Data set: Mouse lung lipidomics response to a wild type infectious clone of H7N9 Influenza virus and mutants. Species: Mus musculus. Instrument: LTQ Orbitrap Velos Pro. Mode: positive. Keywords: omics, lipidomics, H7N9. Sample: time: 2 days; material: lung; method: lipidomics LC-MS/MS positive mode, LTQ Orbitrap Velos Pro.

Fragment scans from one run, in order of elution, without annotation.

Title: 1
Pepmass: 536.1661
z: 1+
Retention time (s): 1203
"m/z","Abund"
"299.0624","100"
"281.0517","76"
"149.0451","52"
"415.0374","44"
"173.0811","36"
"344.9772","21"
"184.0735","19"
"359.0294","14"
"167.0558","12"
"221.0848","10"
"223.0637","10"
"341.0189","10"
"364.2620","8"
"326.9658","6"

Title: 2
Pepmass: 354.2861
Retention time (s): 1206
"m/z","Abund"
"103.0529","100"
"175.0521","69"
"337.2018","39"
"266.9488","17"
"336.3592","13"
"313.1093","3"
"309.2942","3"

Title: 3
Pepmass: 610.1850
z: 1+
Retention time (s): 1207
"m/z","Abund"
"285.0100","100"
"355.0701","93"
"221.0844","52"
"149.0450","44"
"299.0620","42"
"281.0515","33"
"239.0951","26"
"400.9852","25"
"418.9963","17"
"266.9994","15"
"344.9759","15"
"167.0556","10"
"184.0735","9"
"415.0387","6"

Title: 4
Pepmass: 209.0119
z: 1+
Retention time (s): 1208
"m/z","Abund"
"135.1171","100"
"191.1791","89"
"191.1448","85"
"167.1072","74"
"163.1123","73"
"135.0796","53"
"163.1482","48"
"191.1067","47"
"139.1109","45"
"151.1122","45"
"111.0803","45"
"121.1014","40"
"149.1324","38"
"123.0804","38"

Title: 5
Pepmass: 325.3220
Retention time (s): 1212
"m/z","Abund"
"123.1166","100"
"307.2642","81"
"307.2062","66"
"95.0857","63"
"269.1753","57"
"109.1017","56"
"235.8135","38"

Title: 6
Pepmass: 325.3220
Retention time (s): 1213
"m/z","Abund"
"307.1686","100"
"280.1897","37"
"308.1569","25"
"265.1154","25"
"289.1738","25"
"267.1240","20"
"279.2523","14"
"283.1220","14"
"237.2034","8"
"247.2732","8"
"164.9431","7"
"209.2142","7"
"281.1605","7"
"183.1036","7"

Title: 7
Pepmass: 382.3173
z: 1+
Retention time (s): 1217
"m/z","Abund"
"103.0295","100"
"364.3470","65"
"175.0494","56"
"337.2188","34"
"365.1823","23"
"322.2563","11"
"346.7600","7"
"336.3697","7"
"340.3848","5"
"350.2956","4"
"348.2731","4"
"319.1382","4"
"239.1385","4"
"308.3129","4"

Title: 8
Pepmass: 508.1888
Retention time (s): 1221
"m/z","Abund"
"463.0171","100"
"445.1133","59"
"371.1050","35"
"297.0090","15"
"490.3373","10"
"223.0154","9"
"148.9770","9"
"367.2273","9"
"166.9240","6"
"421.2879","5"
"489.5076","4"
"491.3344","3"

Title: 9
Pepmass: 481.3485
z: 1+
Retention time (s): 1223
"m/z","Abund"
"481.3481","100"
"104.1071","82"
"184.0733","47"
"181.0260","29"
"240.0995","25"
"124.9999","21"
"105.1104","18"
"241.1035","12"
"185.0768","11"
"182.0294","8"
"425.1131","4"
"195.0418","3"
"340.2932","3"

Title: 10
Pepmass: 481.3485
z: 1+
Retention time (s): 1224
"m/z","Abund"
"463.2853","100"
"421.2127","74"
"340.3446","22"
"425.1490","16"
"436.3132","13"
"464.2939","10"
"418.3196","10"
"240.1567","10"
"167.8991","8"
"377.2531","8"
"241.1686","6"
"435.4767","6"
"272.9931","6"
"423.3025","6"

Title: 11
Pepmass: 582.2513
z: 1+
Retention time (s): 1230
"m/z","Abund"
"433.1548","100"
"377.0924","66"
"321.0296","19"
"244.9980","9"

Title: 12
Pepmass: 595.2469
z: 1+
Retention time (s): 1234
"m/z","Abund"
"577.3753","100"
"586.8414","30"
"454.4478","28"
"184.0000","21"
"578.3297","21"
"559.4639","17"
"537.5576","17"
"576.4811","17"
"497.4503","15"
"463.2783","13"
"465.1434","11"
"409.0577","11"
"585.8468","11"
"549.4036","11"

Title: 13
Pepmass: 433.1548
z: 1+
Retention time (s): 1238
"m/z","Abund"
"377.0559","100"
"320.9675","23"
"322.9341","12"
"245.0081","10"
"415.3469","8"
"377.9232","4"
"335.2074","3"

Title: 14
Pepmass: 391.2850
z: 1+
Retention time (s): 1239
"m/z","Abund"
"279.0578","100"
"148.9482","85"
"113.0501","34"
"166.9406","24"
"261.1711","20"
"373.2926","13"
"71.0887","11"
"279.9840","4"
"328.2269","3"

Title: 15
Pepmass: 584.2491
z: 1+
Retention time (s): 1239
"m/z","Abund"
"433.1545","100"
"377.0921","68"
"321.0294","15"
"435.1607","12"
"244.9982","7"
"434.1589","5"
"379.0971","5"
"378.0948","4"

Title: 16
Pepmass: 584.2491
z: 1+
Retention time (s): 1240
"m/z","Abund"
"433.1306","100"
"539.1783","21"
"435.1330","11"
"434.0918","7"

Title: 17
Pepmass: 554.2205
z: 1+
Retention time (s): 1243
"m/z","Abund"
"537.3100","100"
"536.3621","37"
"509.3744","30"
"494.2421","24"
"491.4437","23"
"535.7488","16"
"433.2423","13"
"473.4319","10"
"518.3278","8"
"508.7493","7"
"490.8293","7"
"496.2161","7"
"283.3436","6"
"545.7169","6"

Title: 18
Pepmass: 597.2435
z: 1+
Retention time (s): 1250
"m/z","Abund"
"579.5309","100"
"534.5469","62"
"456.3749","50"
"580.5005","40"
"561.3209","34"
"533.5632","34"
"539.5329","29"
"562.3295","27"
"515.2391","27"
"552.5479","24"
"510.5016","24"
"553.3246","24"
"469.7326","20"
"494.9385","20"

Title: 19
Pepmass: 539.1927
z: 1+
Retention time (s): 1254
"m/z","Abund"
"377.0918","100"
"321.0293","71"
"147.0206","20"
"483.1312","13"
"149.0453","13"
"539.1910","13"
"418.0349","12"
"300.0625","12"
"302.0596","12"
"301.0593","10"
"283.0482","9"
"184.0731","9"
"284.0497","8"
"282.0515","7"

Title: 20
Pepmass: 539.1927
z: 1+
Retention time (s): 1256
"m/z","Abund"
"377.0414","100"
"433.0923","72"
"483.0832","55"
"522.1099","30"
"521.4192","17"
"435.1153","10"
"506.0798","10"
"379.0765","9"
"378.0113","7"
"433.8766","5"
"493.3046","4"
"284.0444","4"

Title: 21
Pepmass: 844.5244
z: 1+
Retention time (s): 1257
"m/z","Abund"
"299.0840","100"
"659.6282","80"
"827.6388","34"
"291.2110","33"
"431.2667","28"
"343.1141","20"
"701.3812","19"
"826.5558","18"
"475.3479","13"
"335.3015","12"
"387.1898","11"
"519.3124","8"
"733.5090","7"
"607.3041","6"

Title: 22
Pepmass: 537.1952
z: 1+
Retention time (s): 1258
"m/z","Abund"
"521.1055","100"
"378.0581","35"
"505.0344","31"
"434.1289","27"
"482.1385","24"
"377.0238","22"
"520.1182","21"
"283.0256","9"
"481.2341","8"
"433.1298","8"
"281.0028","7"
"493.3095","7"
"282.0717","5"
"475.1620","4"

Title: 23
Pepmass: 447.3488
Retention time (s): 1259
"m/z","Abund"
"289.1119","100"
"431.1355","74"
"141.0891","58"
"307.1510","27"
"99.1062","17"
"85.0657","16"
"429.3277","15"
"293.3399","12"
"387.2332","8"
"149.0190","7"
"430.2594","6"
"402.2872","6"
"341.2544","6"
"343.0890","6"

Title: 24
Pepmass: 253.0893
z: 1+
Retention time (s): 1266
"m/z","Abund"
"235.0933","100"
"210.9096","74"
"195.0011","40"
"193.0279","24"
"59.0595","22"
"217.2257","20"
"207.0620","14"
"197.1778","9"
"169.0894","9"
"175.0183","6"
"225.1435","6"
"179.2101","6"
"235.7543","5"
"137.1403","5"

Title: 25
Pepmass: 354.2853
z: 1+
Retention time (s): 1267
"m/z","Abund"
"103.0176","100"
"175.0595","71"
"337.1961","37"
"336.3005","15"
"266.9113","9"
"309.2679","5"

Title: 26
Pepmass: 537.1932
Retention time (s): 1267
"m/z","Abund"
"184.0734","100"
"299.0620","72"
"300.0627","72"
"149.0450","61"
"282.0518","54"
"281.0514","52"
"104.1072","38"
"416.0373","36"
"345.9768","25"
"167.0558","14"
"150.0440","14"
"360.0292","14"
"344.9759","14"
"185.0776","11"

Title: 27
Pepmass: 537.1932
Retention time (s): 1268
"m/z","Abund"
"519.9774","100"
"504.1120","27"
"377.0883","13"
"282.0490","11"
"433.1723","10"
"281.0279","8"
"518.4212","8"
"481.1132","7"
"365.2301","7"
"520.7291","5"
"184.0684","3"

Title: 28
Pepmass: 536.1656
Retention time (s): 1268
"m/z","Abund"
"299.0622","100"
"281.0515","73"
"184.0734","72"
"415.0372","60"
"149.0450","46"
"104.1072","36"
"173.0809","21"
"359.0289","15"
"344.9770","13"
"503.1083","11"
"167.0556","11"
"221.0844","10"
"518.3615","10"
"223.0637","9"

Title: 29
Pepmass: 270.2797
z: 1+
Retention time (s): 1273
"m/z","Abund"
"158.1208","100"
"252.2025","44"
"253.2357","21"
"214.1954","4"
"197.0937","3"

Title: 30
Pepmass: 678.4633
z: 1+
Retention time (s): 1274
"m/z","Abund"
"184.0735","100"
"467.1604","21"
"291.2340","5"
"100.1128","5"
"523.2295","5"
"133.0861","4"
"328.3468","3"
"608.2948","3"

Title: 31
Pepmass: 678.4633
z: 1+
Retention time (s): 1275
"m/z","Abund"
"620.4441","100"
"633.2914","30"
"661.5271","24"
"660.5917","16"
"184.0575","9"
"493.4471","7"
"621.3757","5"
"524.5030","5"
"635.6071","5"
"537.4166","5"
"618.4404","3"
"634.4157","3"
"622.5434","3"

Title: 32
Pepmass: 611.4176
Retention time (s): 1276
"m/z","Abund"
"356.0708","100"
"355.0703","69"
"285.0100","49"
"221.0845","40"
"149.0450","38"
"286.0105","30"
"299.0622","24"
"300.0620","21"
"239.0954","20"
"222.0851","20"
"401.9861","18"
"281.0515","17"
"282.0506","15"
"416.0382","11"

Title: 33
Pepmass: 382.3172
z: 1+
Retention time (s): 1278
"m/z","Abund"
"103.0476","100"
"175.0776","44"
"337.2775","38"
"364.2970","34"
"365.3024","19"
"323.2682","7"
"346.3621","5"
"340.2585","5"
"322.2836","4"
"308.2897","4"
"325.0922","4"

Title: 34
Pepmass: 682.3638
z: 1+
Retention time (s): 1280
"m/z","Abund"
"581.2432","100"
"637.3058","44"
"525.1807","16"
"393.0861","4"

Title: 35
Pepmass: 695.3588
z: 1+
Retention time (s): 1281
"m/z","Abund"
"510.4309","100"
"677.3244","96"
"676.4760","54"
"635.5223","54"
"678.2417","52"
"597.6330","50"
"551.6069","42"
"659.4291","40"
"637.5986","40"
"649.4745","34"
"621.3961","30"
"450.2088","28"
"610.3972","28"
"554.7413","26"

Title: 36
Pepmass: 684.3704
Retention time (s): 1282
"m/z","Abund"
"639.3115","100"
"359.0290","97"
"355.0702","94"
"583.2487","87"
"429.0892","73"
"341.0182","66"
"221.0846","40"
"582.2466","30"
"225.0430","28"
"149.0454","23"
"239.0944","21"
"299.0627","15"
"285.0103","13"
"400.9852","13"

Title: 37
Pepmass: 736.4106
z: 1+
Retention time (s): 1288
"m/z","Abund"
"719.0627","100"
"184.0443","30"
"637.3762","19"
"736.4043","18"
"551.6208","17"
"185.0408","6"
"695.4952","4"

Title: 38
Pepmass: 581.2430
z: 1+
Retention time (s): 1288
"m/z","Abund"
"525.1823","100"
"581.2449","99"
"393.0882","59"
"337.0254","40"
"469.1194","29"
"526.1860","23"
"239.0479","9"
"147.1175","9"
"394.0917","8"
"470.1229","5"
"295.1108","4"
"338.0290","4"

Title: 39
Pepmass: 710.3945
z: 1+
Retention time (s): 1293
"m/z","Abund"
"637.3008","100"
"692.5229","84"
"638.2993","41"
"693.3940","36"
"569.6432","35"
"623.4761","19"
"612.4467","19"
"675.6285","16"
"629.7455","16"
"647.6343","15"
"654.4658","15"
"525.5203","15"
"622.4380","15"
"524.4651","15"

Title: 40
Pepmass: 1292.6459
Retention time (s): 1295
"m/z","Abund"
"974.9792","100"
"1274.7103","64"
"969.8151","32"
"1011.5248","32"
"1012.3320","27"
"875.1730","26"
"653.0605","25"
"889.5695","24"
"1082.7520","23"
"923.4127","21"
"1202.3612","21"
"1156.1666","17"
"858.6071","14"
"1250.0020","14"

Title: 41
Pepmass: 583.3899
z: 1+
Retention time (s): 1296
"m/z","Abund"
"219.1747","100"
"527.1869","81"
"395.0927","26"
"394.0907","23"
"471.1241","22"
"338.0280","20"
"526.1846","18"
"339.0295","17"
"337.0246","14"
"470.1215","10"
"393.0871","9"
"147.1171","5"
"239.0472","4"
"148.1205","4"

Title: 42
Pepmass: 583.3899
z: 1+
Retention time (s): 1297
"m/z","Abund"
"527.2260","100"
"219.1728","71"
"526.2714","27"
"527.8619","6"
"434.1985","5"
"538.2139","3"

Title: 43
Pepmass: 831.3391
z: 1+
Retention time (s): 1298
"m/z","Abund"
"195.0360","100"
"184.0734","61"
"116.9683","36"
"469.0945","7"
"207.9976","6"
"659.2847","6"
"106.8458","6"
"190.7841","5"
"326.0384","5"
"610.0775","4"
"146.1373","4"
"204.8417","4"

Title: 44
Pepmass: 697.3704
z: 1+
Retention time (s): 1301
"m/z","Abund"
"637.3189","100"
"599.4991","14"
"679.5767","13"
"638.4665","12"
"512.4562","7"
"325.2875","6"
"639.5291","5"
"634.1222","5"
"573.5686","4"
"659.4212","4"
"653.4687","4"
"641.3065","3"

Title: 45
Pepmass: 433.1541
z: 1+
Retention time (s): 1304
"m/z","Abund"
"335.1274","100"
"377.0883","73"
"320.9560","25"
"279.0479","24"
"433.1539","17"
"271.1660","12"
"215.0752","10"
"322.9542","5"
"223.0233","5"
"244.9532","5"
"335.7282","5"
"415.2803","3"

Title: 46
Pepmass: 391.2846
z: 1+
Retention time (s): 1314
"m/z","Abund"
"279.0865","100"
"148.9734","87"
"251.0277","27"
"261.0515","26"
"113.0645","26"
"166.9875","22"
"373.1800","11"

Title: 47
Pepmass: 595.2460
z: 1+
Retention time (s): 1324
"m/z","Abund"
"577.5063","100"
"537.3117","30"
"576.6121","26"
"578.4155","26"
"550.4364","23"
"497.4217","21"
"449.4263","18"
"532.4689","17"
"559.4075","17"
"535.1501","17"
"531.6016","16"
"519.4082","14"
"379.2263","14"
"488.1359","13"

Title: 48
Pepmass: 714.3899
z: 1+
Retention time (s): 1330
"m/z","Abund"
"613.2702","100"
"669.3329","98"
"369.1835","56"
"557.2073","32"
"313.1208","12"
"283.2637","5"
"181.0263","4"
"283.1099","4"

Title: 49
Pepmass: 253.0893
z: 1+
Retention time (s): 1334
"m/z","Abund"
"235.2107","100"
"211.0089","59"
"195.0334","48"
"193.1928","17"
"169.1456","9"
"177.0822","7"
"175.1001","6"
"197.1329","6"
"151.1372","5"
"123.1138","4"
"95.1291","3"

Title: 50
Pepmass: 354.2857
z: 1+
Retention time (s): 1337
"m/z","Abund"
"103.0622","100"
"175.0865","80"
"337.2555","38"
"336.3920","12"
"116.1169","6"
"267.0071","5"
"319.3489","4"
"309.3438","4"

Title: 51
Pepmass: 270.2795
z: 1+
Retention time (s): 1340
"m/z","Abund"
"252.1112","100"
"253.1219","69"
"158.0745","53"
"225.2036","11"
"234.2403","8"
"224.1080","6"
"196.1108","6"
"228.1080","5"
"214.1310","5"
"185.1851","5"
"206.8752","4"
"123.1260","4"
"213.1171","3"
"226.1005","3"

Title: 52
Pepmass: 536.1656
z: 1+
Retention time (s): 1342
"m/z","Abund"
"299.0622","100"
"281.0515","76"
"149.0450","60"
"415.0373","48"
"344.9768","24"
"359.0290","15"
"184.0734","13"
"167.0555","13"
"221.0848","12"
"223.0638","11"
"341.0185","10"
"104.1072","8"
"326.9662","6"
"239.0953","5"

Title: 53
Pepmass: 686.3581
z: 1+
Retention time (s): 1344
"m/z","Abund"
"431.0575","100"
"669.4200","55"
"430.0933","41"
"429.0775","36"
"668.4292","26"
"546.3636","17"
"545.4657","16"
"357.1307","12"
"342.9592","11"
"432.1334","10"
"340.9609","9"
"355.2560","9"
"183.9978","8"
"341.9065","7"

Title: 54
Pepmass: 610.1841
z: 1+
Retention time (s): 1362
"m/z","Abund"
"355.0703","100"
"184.0734","43"
"285.0100","31"
"221.0844","27"
"299.0623","21"
"149.0450","17"
"281.0514","15"
"239.0952","14"
"400.9854","12"
"185.0771","9"
"415.0375","9"
"418.9961","7"
"193.1225","5"
"344.9773","5"

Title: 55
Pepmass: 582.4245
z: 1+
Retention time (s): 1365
"m/z","Abund"
"526.2023","100"
"524.3733","95"
"564.4386","20"
"525.3351","19"
"519.3575","13"
"441.3421","12"
"537.3545","12"
"527.2477","8"
"552.4161","8"
"433.1630","7"
"371.0974","6"
"284.0097","6"
"565.4874","5"
"523.4265","4"

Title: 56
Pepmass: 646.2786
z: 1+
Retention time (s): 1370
"m/z","Abund"
"628.2952","100"
"602.4769","80"
"506.4182","69"
"225.9465","68"
"505.4417","31"
"629.3365","23"
"306.0020","15"
"586.2874","11"
"184.0968","11"
"346.0208","10"
"544.4557","10"
"587.3401","8"
"507.3987","6"
"226.8690","6"

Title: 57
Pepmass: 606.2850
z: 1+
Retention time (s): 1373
"m/z","Abund"
"588.2942","100"
"321.9492","50"
"546.4413","24"
"364.3117","16"
"516.3817","14"
"465.4315","9"
"265.2296","9"
"548.3935","8"
"267.2878","5"
"589.5301","4"
"250.0789","4"
"268.0609","3"

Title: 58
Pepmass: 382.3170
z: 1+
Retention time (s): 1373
"m/z","Abund"
"103.0756","100"
"152.9235","6"
"171.0943","6"
"349.8020","5"
"336.7562","5"
"219.7575","5"
"210.1128","4"

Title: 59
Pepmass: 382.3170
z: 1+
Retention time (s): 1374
"m/z","Abund"
"103.0589","100"
"175.0833","51"
"364.3069","50"
"337.2537","32"
"365.3066","13"
"322.1940","10"
"347.2596","6"
"324.9128","6"
"346.3186","4"

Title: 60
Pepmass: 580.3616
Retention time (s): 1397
"m/z","Abund"
"439.3676","100"
"562.3704","62"
"525.2095","18"
"445.1389","3"

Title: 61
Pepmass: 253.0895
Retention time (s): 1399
"m/z","Abund"
"235.1111","100"
"210.9365","82"
"195.0541","51"
"192.9750","14"
"207.2206","12"
"217.0373","10"
"196.8331","9"
"236.1034","8"
"179.1382","5"
"177.1910","5"
"209.0366","5"
"151.0614","4"
"155.0853","4"
"100.0842","4"

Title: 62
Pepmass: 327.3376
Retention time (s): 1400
"m/z","Abund"
"98.9844","100"
"174.9922","25"

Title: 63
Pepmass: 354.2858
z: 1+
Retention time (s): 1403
"m/z","Abund"
"103.0443","100"
"175.0263","71"
"337.2190","36"
"336.2998","13"

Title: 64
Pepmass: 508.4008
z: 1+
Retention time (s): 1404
"m/z","Abund"
"445.2745","100"
"463.3264","35"
"307.1693","23"
"367.3026","18"
"490.3186","14"
"448.3190","3"

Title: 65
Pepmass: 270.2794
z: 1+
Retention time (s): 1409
"m/z","Abund"
"252.2388","100"
"253.2430","65"
"158.0985","42"
"234.1589","16"
"261.1989","10"
"210.1072","9"
"228.2522","7"
"225.2245","6"
"213.9893","6"
"186.1400","6"
"224.2150","6"
"235.1360","5"
"124.0667","5"
"217.0847","3"

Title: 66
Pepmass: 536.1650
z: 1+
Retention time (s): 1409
"m/z","Abund"
"299.0623","100"
"281.0517","75"
"149.0451","54"
"415.0374","42"
"344.9771","22"
"359.0290","16"
"221.0845","12"
"167.0556","12"
"223.0637","10"
"341.0185","9"
"326.9662","7"
"239.0952","6"
"395.3159","6"
"147.0661","5"

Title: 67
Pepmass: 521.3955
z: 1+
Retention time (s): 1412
"m/z","Abund"
"503.3577","100"
"504.3633","80"
"476.3471","21"
"461.3764","20"
"463.3333","18"
"445.2442","17"
"184.0773","16"
"195.0557","13"
"485.4532","13"
"502.7401","13"
"283.2465","12"
"462.4462","12"
"475.4649","10"
"505.1972","9"

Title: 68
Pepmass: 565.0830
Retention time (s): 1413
"m/z","Abund"
"371.0080","100"
"547.3823","43"
"505.3897","15"
"546.4366","14"
"548.4773","8"
"509.2160","7"
"393.3426","7"
"529.3568","7"
"520.2400","6"
"507.4580","6"
"484.4581","6"
"502.3591","5"
"435.3929","5"
"392.1613","4"

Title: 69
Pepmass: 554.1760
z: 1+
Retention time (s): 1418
"m/z","Abund"
"537.3724","100"
"509.3824","88"
"491.3121","63"
"536.3016","59"
"371.1902","32"
"535.4227","31"
"473.2945","22"
"508.5683","22"
"496.4427","15"
"519.1669","14"
"518.3206","12"
"511.4166","11"
"327.2594","10"
"492.3318","8"

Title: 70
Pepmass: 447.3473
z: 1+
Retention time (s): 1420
"m/z","Abund"
"431.0877","100"
"289.0625","83"
"141.0501","74"
"429.3297","29"
"307.1863","22"
"430.4706","20"
"85.1014","12"
"387.3678","7"
"343.0542","6"
"384.2336","6"
"402.2485","5"
"313.3219","4"
"401.4049","4"
"341.0232","4"

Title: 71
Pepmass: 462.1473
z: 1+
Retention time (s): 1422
"m/z","Abund"
"445.1418","100"
"444.4126","23"
"443.3473","10"
"399.1989","9"
"417.1560","6"
"402.3683","4"
"381.2589","4"
"341.3017","3"

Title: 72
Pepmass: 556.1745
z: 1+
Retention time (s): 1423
"m/z","Abund"
"373.1797","100"
"538.5453","95"
"520.9633","72"
"539.4448","58"
"511.5207","48"
"475.4907","31"
"371.1639","29"
"316.1188","23"
"283.1735","19"
"510.4521","17"
"457.9130","13"
"313.0032","12"
"184.0965","11"
"522.4652","11"

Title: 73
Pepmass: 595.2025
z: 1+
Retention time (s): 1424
"m/z","Abund"
"577.5151","100"
"535.4406","70"
"373.0892","58"
"576.6584","50"
"579.1658","32"
"559.6030","25"
"446.8961","25"
"578.5048","24"
"338.9894","24"
"537.3907","24"
"488.0772","20"
"454.4655","20"
"531.1072","19"
"549.6214","19"

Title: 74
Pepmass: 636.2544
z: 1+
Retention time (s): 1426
"m/z","Abund"
"371.0612","100"
"591.4942","60"
"617.7949","42"
"618.5911","29"
"184.0679","24"
"519.2319","17"
"305.2383","16"
"495.3771","13"
"524.3717","12"
"353.2549","12"
"619.5409","11"
"579.3484","10"
"561.5704","10"
"576.4169","9"

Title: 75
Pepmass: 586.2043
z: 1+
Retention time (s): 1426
"m/z","Abund"
"373.0945","100"
"375.0717","96"
"374.0739","54"
"523.1363","28"
"372.1096","21"
"371.0996","12"
"359.1250","5"
"357.1332","5"
"225.0409","4"
"376.0388","4"
"522.2568","4"

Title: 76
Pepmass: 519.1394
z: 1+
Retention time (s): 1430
"m/z","Abund"
"299.0622","100"
"149.0450","75"
"281.0516","70"
"344.9769","37"
"167.0555","14"
"225.0418","10"
"283.0321","8"
"221.0853","8"
"359.0292","7"
"341.0188","6"
"100.1122","6"
"239.0932","5"
"155.9560","4"
"226.7714","4"

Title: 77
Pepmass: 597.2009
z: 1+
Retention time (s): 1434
"m/z","Abund"
"579.4419","100"
"541.3095","61"
"219.1623","39"
"367.4045","38"
"534.4933","33"
"537.5970","30"
"539.2787","27"
"356.1141","25"
"536.8088","22"
"339.3238","21"
"551.6851","17"
"340.3933","16"
"581.1400","16"
"372.0997","14"

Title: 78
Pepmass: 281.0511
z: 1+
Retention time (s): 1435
"m/z","Abund"
"263.1683","100"
"245.1566","20"
"264.2795","13"
"221.2159","8"
"207.1858","8"
"205.1325","7"
"239.2429","6"
"209.1603","5"
"193.1539","5"
"223.1013","5"
"105.0525","5"
"113.0681","4"
"139.0465","4"
"185.1989","4"

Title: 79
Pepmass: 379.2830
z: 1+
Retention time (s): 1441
"m/z","Abund"
"361.2036","100"
"362.1611","33"
"319.1932","19"
"229.0269","18"
"334.3571","14"
"343.1884","8"
"305.1506","8"
"321.2584","7"
"316.1990","6"
"123.0945","6"
"337.0797","6"
"344.1632","5"
"253.2178","5"
"325.1969","4"

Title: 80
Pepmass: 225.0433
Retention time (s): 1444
"m/z","Abund"
"208.9338","100"
"207.0664","45"
"183.0548","17"
"179.1515","7"
"189.0524","6"
"165.1369","5"
"197.1758","4"
"211.1062","4"
"113.0538","3"
"123.1079","3"

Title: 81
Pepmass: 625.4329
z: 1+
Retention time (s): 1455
"m/z","Abund"
"607.2770","100"
"565.3743","57"
"608.3203","57"
"219.1899","49"
"440.3848","49"
"562.4760","34"
"580.5071","34"
"339.3027","33"
"369.1806","33"
"566.5810","26"
"567.4896","22"
"495.5082","22"
"370.1836","19"
"437.3071","18"

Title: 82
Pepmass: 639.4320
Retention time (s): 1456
"m/z","Abund"
"100.1123","100"
"583.2484","61"
"582.2432","16"
"101.1155","15"
"301.2121","11"
"527.1850","11"
"184.0735","6"
"195.0343","4"
"526.1801","4"

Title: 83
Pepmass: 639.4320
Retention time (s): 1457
"m/z","Abund"
"583.2734","100"
"582.2783","26"
"621.3748","14"
"581.5305","11"
"594.5192","9"
"454.4207","6"
"622.2781","6"
"576.4655","5"
"584.4703","4"
"527.2336","4"
"301.2414","4"
"558.3395","3"

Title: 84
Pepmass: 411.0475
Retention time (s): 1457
"m/z","Abund"
"217.0181","100"

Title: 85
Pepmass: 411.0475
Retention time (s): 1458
"m/z","Abund"
"216.9886","100"
"393.3037","8"

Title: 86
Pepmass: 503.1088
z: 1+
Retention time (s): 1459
"m/z","Abund"
"149.0450","100"
"299.0622","68"
"281.0515","48"
"344.9764","45"
"167.0553","22"
"221.0844","16"
"326.9664","10"
"359.0300","9"
"251.0480","6"
"239.0960","6"
"147.0658","6"
"341.0193","5"
"415.0398","4"
"225.0427","4"

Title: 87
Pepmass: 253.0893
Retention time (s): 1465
"m/z","Abund"
"235.1439","100"
"210.9726","67"
"195.0400","40"
"59.0846","25"
"217.2081","17"
"193.0833","16"
"207.1783","9"
"169.0031","7"
"225.0786","7"
"189.1788","5"
"197.1443","5"
"109.1151","4"
"211.9572","4"
"123.0962","3"

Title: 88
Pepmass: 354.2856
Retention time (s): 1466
"m/z","Abund"
"103.0431","100"
"175.0334","74"
"337.1971","38"
"266.9407","36"
"336.2984","10"
"313.0990","7"
"295.1781","6"
"309.1980","4"

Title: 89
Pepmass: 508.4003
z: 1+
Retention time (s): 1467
"m/z","Abund"
"445.2261","100"
"307.1211","35"
"463.2491","34"
"490.2904","11"
"367.2417","4"

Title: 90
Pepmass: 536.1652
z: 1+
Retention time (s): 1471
"m/z","Abund"
"299.0626","100"
"281.0520","74"
"149.0453","59"
"415.0378","46"
"344.9774","24"
"359.0294","15"
"221.0848","13"
"167.0558","13"
"223.0640","11"
"341.0187","10"
"326.9666","6"
"239.0956","6"
"225.0438","4"
"147.0661","4"

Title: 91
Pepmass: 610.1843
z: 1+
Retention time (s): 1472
"m/z","Abund"
"355.0707","100"
"285.0103","29"
"221.0847","27"
"299.0626","17"
"149.0452","17"
"239.0955","14"
"281.0518","13"
"400.9855","11"
"415.0379","8"
"418.9962","6"
"266.9998","4"
"167.0559","4"
"344.9771","4"
